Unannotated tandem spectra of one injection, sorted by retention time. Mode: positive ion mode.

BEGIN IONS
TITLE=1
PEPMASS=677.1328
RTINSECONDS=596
117.086 6
175.130 7
233.171 3
337.103 43
338.107 7
365.133 100
366.136 13
END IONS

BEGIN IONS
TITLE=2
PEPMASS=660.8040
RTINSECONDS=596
115.072 41
117.087 41
157.119 23
175.127 100
180.102 11
215.137 14
233.172 62
291.212 24
297.185 11
349.251 13
435.249 11
447.295 14
623.397 15
637.413 15
END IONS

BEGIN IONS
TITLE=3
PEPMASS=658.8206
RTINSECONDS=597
117.089 78
157.120 38
175.128 100
177.108 17
197.113 18
233.172 29
239.138 22
291.212 33
337.102 15
389.248 22
395.248 15
493.296 16
505.338 15
551.333 15
END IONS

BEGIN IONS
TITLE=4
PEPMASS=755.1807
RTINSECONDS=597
99.077 47
115.071 21
116.073 18
117.087 100
133.080 18
157.120 67
175.130 100
177.111 31
191.126 21
233.173 51
291.217 37
337.102 18
459.296 16
694.569 16
END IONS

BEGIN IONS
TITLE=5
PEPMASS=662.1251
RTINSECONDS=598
99.076 22
101.092 27
115.071 42
117.087 58
157.119 46
175.131 100
177.114 22
233.169 58
291.214 39
337.107 32
377.216 22
505.341 35
549.370 32
621.415 33
END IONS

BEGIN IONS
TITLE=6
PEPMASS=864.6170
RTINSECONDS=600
99.077 28
101.091 29
115.074 50
117.085 64
157.118 60
175.130 100
186.121 64
233.171 72
237.154 33
273.184 53
349.257 30
861.647 32
862.134 30
864.621 58
END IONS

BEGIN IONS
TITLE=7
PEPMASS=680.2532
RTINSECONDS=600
337.102 50
338.106 10
339.109 3
365.133 100
366.139 18
678.113 4
678.449 3
END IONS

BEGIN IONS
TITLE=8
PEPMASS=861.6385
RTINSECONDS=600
99.078 31
115.071 30
117.086 87
157.116 63
175.130 100
215.140 25
233.173 51
273.208 28
291.215 29
328.745 21
407.289 25
679.456 27
839.563 22
861.629 30
END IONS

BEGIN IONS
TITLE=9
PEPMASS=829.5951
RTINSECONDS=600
115.070 23
117.088 63
133.084 24
157.117 26
175.129 100
184.072 22
233.173 59
267.164 16
367.265 16
371.221 16
407.294 18
491.291 18
515.352 16
727.436 16
END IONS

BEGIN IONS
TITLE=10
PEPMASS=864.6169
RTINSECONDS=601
99.078 25
115.073 45
117.088 100
157.119 56
175.129 93
186.119 27
233.173 62
273.185 26
291.215 35
302.207 22
407.299 24
563.371 26
862.143 31
864.620 74
END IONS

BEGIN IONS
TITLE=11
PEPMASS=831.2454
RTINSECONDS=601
117.086 75
133.082 30
157.118 25
159.131 41
175.131 100
177.106 23
184.074 20
233.174 53
274.176 27
291.209 25
350.261 18
588.418 19
693.566 32
829.582 22
END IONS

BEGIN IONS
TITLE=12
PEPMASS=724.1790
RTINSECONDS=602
117.085 55
157.118 76
175.130 96
186.122 32
215.145 33
233.172 100
244.165 29
273.182 29
291.214 42
349.257 29
447.294 36
505.332 39
621.421 34
679.466 39
END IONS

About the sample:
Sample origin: Mus musculus
MS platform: maXis
Preparation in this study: Feces extracted overnight in 70:30 methanol-water, homogenized; C18 HPLC or UPLC with water-acetonitrile 0.1% formic acid gradient; Bruker maXis qTOF, positive-ion data-dependent MS/MS.
Strain: C57BL/6NHsd
Material: feces
Project: Letrozole Treated Mice Fecal Metabolome
